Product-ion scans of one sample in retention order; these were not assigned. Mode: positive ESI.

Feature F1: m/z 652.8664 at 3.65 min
tall (30-100%):
409.202	508.272	583.321	169.112	342.171	381.205	310.128	455.260	116.043	245.109	227.086
medium (10-30%):
509.275	584.326	226.103	197.110	70.032	120.054	410.204	427.266	292.117	86.066	358.205	607.343	456.263	343.175	296.187	480.280	472.287

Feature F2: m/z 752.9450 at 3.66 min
tall (30-100%):
360.183	263.125
medium (10-30%):
361.186
short (0-10%):
264.128	638.353	751.436	195.095	120.054	197.109	70.032	211.127	362.191	409.238	183.130	86.066	189.068	308.187	733.426	126.030	459.256	169.112

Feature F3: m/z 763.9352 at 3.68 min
tall (30-100%):
360.184	189.068	183.129	263.125	707.896	707.391
medium (10-30%):
211.127	361.186	120.054	763.935	86.065	708.394	129.078	227.086	70.032	171.056	229.138	127.061	226.103	199.090
short (0-10%):
136.051	188.083	308.186	155.059	489.237	197.110	583.326	708.900

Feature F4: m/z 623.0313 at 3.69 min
tall (30-100%):
540.004	623.031	477.985	558.014
medium (10-30%):
393.963	475.989	455.983	413.971	415.966	331.944	351.951
short (0-10%):
541.006	289.930	329.948	457.979	373.956	269.923	291.926	290.915	395.960	287.935	333.940	353.946	125.966	311.936	352.935	478.983	309.941

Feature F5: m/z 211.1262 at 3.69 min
tall (30-100%):
154.051	138.104	70.032	211.127	98.031	114.063	183.129	86.065
medium (10-30%):
153.043	110.032	127.061	166.102	153.078	155.132
short (0-10%):
155.059	72.010	194.097	122.999	167.131	99.034	130.975	92.991	197.110	148.991	150.043	139.105	96.016

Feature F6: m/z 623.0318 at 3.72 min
tall (30-100%):
540.004	623.032	477.985	558.014
medium (10-30%):
475.989	393.964	455.982	413.970	331.944	415.966	541.006
short (0-10%):
351.951	289.931	457.979	353.947	373.956	269.923	287.936	329.948	333.939	291.927	395.960	311.937	125.966	478.985	290.914	274.920	352.936

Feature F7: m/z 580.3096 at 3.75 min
tall (30-100%):
169.113	86.066	70.032	231.154	263.125
medium (10-30%):
424.207	167.060	118.060	197.110	195.058	500.283	213.069	72.048	338.127	84.014	478.230	499.243

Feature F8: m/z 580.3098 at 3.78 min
tall (30-100%):
169.113	263.125	86.066	70.032
medium (10-30%):
231.154	197.110	118.059	110.044	129.077	226.138	241.065	424.205	167.060	120.054	338.125	84.014	264.127	195.058	213.069	500.283	217.115	433.875

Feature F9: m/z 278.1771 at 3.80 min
tall (30-100%):
191.066	233.116	218.092	117.043	205.082	105.042	91.024	155.063	179.065	203.067	204.074	278.177	178.057
medium (10-30%):
192.072	129.044	193.081	115.027	217.084	234.120	219.095
short (0-10%):
141.045	206.086	190.058	118.047	231.101	103.025	153.047	180.068

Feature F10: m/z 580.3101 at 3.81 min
tall (30-100%):
263.125	169.112	70.032	110.043
medium (10-30%):
226.138	86.065	197.110	129.077	120.054	266.146	326.161	424.206	231.155	183.129	264.128	136.051	195.056	115.060	118.059	166.064	245.113	395.197	155.062	84.013	84.049
short (0-10%):
377.186	526.242	478.229

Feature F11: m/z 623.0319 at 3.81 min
tall (30-100%):
540.004	623.031	477.985	558.015
medium (10-30%):
393.964	475.990	455.982	413.970	331.945	415.966
short (0-10%):
541.005	351.951	289.931	457.980	290.914	353.947	269.923	329.949	373.957	125.965	333.940	287.935	395.960

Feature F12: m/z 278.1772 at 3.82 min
tall (30-100%):
191.066	218.092	117.043	233.116	105.042	205.083	91.024	179.065	155.063	203.067	204.074	178.057
medium (10-30%):
192.072	278.177	129.045	193.081	217.084	115.027
short (0-10%):
219.095	141.046	234.120	190.058	206.087	84.050	103.026	118.047	153.047	231.101

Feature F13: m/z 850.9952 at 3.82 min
tall (30-100%):
437.197	231.154	409.201	169.112	441.301	338.125	550.283	211.127
medium (10-30%):
438.201	183.129	86.066	324.217	607.308	197.111	442.305	410.206	551.286	630.840	232.156
short (0-10%):
736.411	644.009	120.055	70.032	631.337	616.842	679.367	339.128	711.392

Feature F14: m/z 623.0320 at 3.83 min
tall (30-100%):
540.004	623.031	477.986	558.014
medium (10-30%):
475.989	393.963	455.983	413.970	415.965	331.943
short (0-10%):
351.951	541.005	289.930	457.978	290.915	353.946	333.940	269.923	329.948	373.956	395.959	274.918	291.927	287.935

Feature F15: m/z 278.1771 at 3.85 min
tall (30-100%):
191.066	218.091	117.043	233.116	105.042	205.083	91.024	203.067	155.063	179.064	204.074
medium (10-30%):
178.057	192.072	278.177	129.044	115.027	193.081	217.084	219.095
short (0-10%):
141.046	190.058	234.119	206.086	84.050	153.047	103.026	118.047	231.100

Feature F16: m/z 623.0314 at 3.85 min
tall (30-100%):
540.003	623.031	477.985	558.014
medium (10-30%):
393.963	475.988	455.982	413.970	415.965	331.944
short (0-10%):
541.006	351.951	289.930	457.978	269.923	395.961	353.947	373.956	287.934	333.939	290.916	291.927	125.965	329.949	311.937	352.935

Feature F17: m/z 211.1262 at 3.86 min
tall (30-100%):
154.051	138.103	70.032	211.126	98.031	114.065	183.128	86.066
medium (10-30%):
153.043	155.132	122.997	137.048
short (0-10%):
110.040	127.063	98.946	155.057	125.042	130.975	166.102	104.983	92.992	82.033	112.963	112.001	194.100	98.991	72.011	137.013

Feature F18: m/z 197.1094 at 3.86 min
tall (30-100%):
154.050	98.030	124.086	70.032	197.109
medium (10-30%):
169.113	98.946	153.044	72.048	141.113	111.999	116.959
short (0-10%):
137.047	100.048	126.051	155.055	112.965	124.995	156.057	114.922	92.990	96.051	136.991	125.046	150.947

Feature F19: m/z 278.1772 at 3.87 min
tall (30-100%):
191.066	218.092	117.043	233.116	91.024	205.083	105.042	179.065	155.063	204.075	203.067
medium (10-30%):
178.057	192.072	278.176	129.045	115.027	217.083	193.082	219.096
short (0-10%):
206.087	141.046	190.058	234.121	153.048	84.050	103.025	118.046	128.036

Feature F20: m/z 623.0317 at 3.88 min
tall (30-100%):
540.004	623.032	477.985	558.015
medium (10-30%):
393.964	475.989	455.983	413.971	415.966	331.944
short (0-10%):
351.951	541.006	289.932	457.978	353.947	269.924	287.936	290.916	329.948	478.983	395.960	373.957	291.927

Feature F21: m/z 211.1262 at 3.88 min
tall (30-100%):
154.051	98.031	138.103	211.126	70.032	86.066	114.063	183.130
medium (10-30%):
153.042	155.132	127.061	194.099	122.998
short (0-10%):
112.000	148.987	126.052	112.963	137.046	72.013	166.099	130.980	108.053	197.106	155.057	136.997	82.035	89.986	104.985

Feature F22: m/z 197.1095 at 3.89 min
tall (30-100%):
154.050	124.086	70.032	98.030	197.109
medium (10-30%):
98.945	169.113	141.116	153.043	116.959	72.048	170.115
short (0-10%):
150.946	100.046	127.063	132.933	112.000	155.052	180.080	130.978	99.037	134.972	106.981	126.054	110.044	195.094	147.000

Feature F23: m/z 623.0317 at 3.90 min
tall (30-100%):
540.004	623.032	477.985	558.015
medium (10-30%):
393.964	475.989	455.983	413.971	415.966	331.944
short (0-10%):
351.952	541.006	289.931	457.978	290.915	353.948	291.926	333.939	373.956	269.924	287.936	395.960	125.966	329.949	478.984	311.936

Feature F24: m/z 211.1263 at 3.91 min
tall (30-100%):
154.051	138.103	98.031	211.126	70.032	114.064	183.130	86.065
medium (10-30%):
153.044	155.132	137.048	155.055	127.064	111.999
short (0-10%):
110.031	126.053	104.986	92.989	167.001	130.975	166.103	72.906	148.989	72.011

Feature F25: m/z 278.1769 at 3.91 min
tall (30-100%):
191.066	218.091	105.042	233.116	117.043	205.082	91.024	179.064	203.067	155.063	204.074	178.057
medium (10-30%):
129.044	278.175	192.073	115.028	234.118	193.083
short (0-10%):
141.047	217.083	219.096	206.087	103.027	148.992	84.051	106.044	98.946	130.049

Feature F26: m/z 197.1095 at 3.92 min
tall (30-100%):
154.051	98.031	124.087	197.108	70.032	169.112
medium (10-30%):
98.947	100.047	153.043	72.049	150.946	148.989
short (0-10%):
116.960	132.932	92.989	137.047	112.000	141.118	155.052	126.017	72.906	126.054	130.977	83.984

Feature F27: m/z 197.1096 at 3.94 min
tall (30-100%):
154.051	98.031	124.086	70.033	197.110
medium (10-30%):
169.112	98.946	72.048	116.959	195.093	141.115	153.044
short (0-10%):
130.977	149.085	100.049	112.000	152.983	150.945	137.046	152.080	72.905	126.058

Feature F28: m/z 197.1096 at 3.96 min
tall (30-100%):
154.051	98.031	124.086	70.033	197.109	98.945
medium (10-30%):
153.041	169.112	132.932	72.048	100.048	141.115
short (0-10%):
150.945	124.993	137.049	110.044	112.000	116.958	158.013	92.990	123.067	148.990	142.930	134.980	126.053	130.978	118.982	155.057

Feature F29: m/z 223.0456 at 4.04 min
tall (30-100%):
208.994	207.014	190.981
medium (10-30%):
209.994
short (0-10%):
191.981	169.012	151.001	210.991	208.016	73.014	192.979	118.972	214.967	130.977	132.989	194.977	170.994	198.969	180.960	98.947	152.979	189.003	148.992

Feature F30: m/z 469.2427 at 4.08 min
tall (30-100%):
263.125	129.077	70.032	136.051	226.139	110.044	231.107	84.050	217.114	169.111	120.054
medium (10-30%):
266.148	254.135	115.059	248.137	130.976	389.205	264.130	261.107	148.990	166.066	443.731	223.032	249.117	195.095	197.109	102.027	281.145

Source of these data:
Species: Propionibacterium sp.
Instrument: impact HD
Study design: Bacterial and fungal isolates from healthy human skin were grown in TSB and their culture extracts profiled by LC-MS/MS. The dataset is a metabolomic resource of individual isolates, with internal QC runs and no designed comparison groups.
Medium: TSB
Material: culture extract of skin isolate
Extract: SPE HLB, 100% MeOH elution
Setting: human skin isolate
Dataset: Human Skin Microbiome Isolates
